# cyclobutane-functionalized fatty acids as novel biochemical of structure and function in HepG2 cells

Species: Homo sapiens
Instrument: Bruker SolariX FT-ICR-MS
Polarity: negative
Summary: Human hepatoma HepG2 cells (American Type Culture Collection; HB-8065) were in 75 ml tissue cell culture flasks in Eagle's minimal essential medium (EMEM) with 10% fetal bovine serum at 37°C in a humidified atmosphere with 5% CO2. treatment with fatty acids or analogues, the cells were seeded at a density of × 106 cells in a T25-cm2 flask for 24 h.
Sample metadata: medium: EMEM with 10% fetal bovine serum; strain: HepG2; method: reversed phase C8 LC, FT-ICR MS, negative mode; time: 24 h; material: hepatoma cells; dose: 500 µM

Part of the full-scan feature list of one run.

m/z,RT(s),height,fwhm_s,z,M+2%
152.912,1523,8.2e4,7,-,-
848.557,1525,9.9e4,11,-,-
851.542,1525,9.6e4,13,-,-
892.565,1525,1.1e5,13,-,-
253.514,1525,9.6e4,21,-,-
862.535,1525,9.0e4,10,-,-
662.462,1525,7.2e4,10,-,-
1525.959,1526,1.2e5,5,-,-
787.548,1529,1.3e5,19,-,-
729.490,1529,1.0e5,15,-,-
1481.976,1530,1.3e5,13,-,-
1404.947,1530,1.1e5,6,-,-
786.490,1531,1.4e5,14,-,-
805.539,1532,8.1e4,6,-,-
1403.943,1533,1.3e5,9,-,-
715.471,1534,1.4e5,7,-,-
687.481,1534,1.3e5,14,-,-
357.261,1534,1.3e5,13,-,-
727.494,1535,1.0e5,12,-,-
262.186,1535,7.8e4,13,-,-
756.461,1536,7.9e4,7,-,-
824.522,1537,1.1e5,15,-,-
714.449,1537,9.4e4,12,-,-
1251.743,1538,1.4e5,10,1,-
649.767,1538,6.3e4,4,-,-
1026.218,1539,1.4e5,7,-,-
1527.981,1539,1.1e5,6,-,-
714.532,1539,9.4e4,5,-,-
808.578,1540,1.0e5,11,-,-
1505.980,1542,1.3e5,11,1,-
1125.710,1542,1.0e5,6,-,-
1027.218,1543,1.2e5,6,-,-
804.575,1543,1.2e5,8,-,-
370.270,1543,1.2e5,34,-,-
740.462,1544,1.1e5,4,-,-
599.453,1545,1.1e5,8,-,-
270.859,1545,8.4e4,24,-,-
1065.736,1546,1.1e5,10,-,-
790.549,1547,1.2e5,11,-,-
804.536,1548,1.0e5,10,-,-
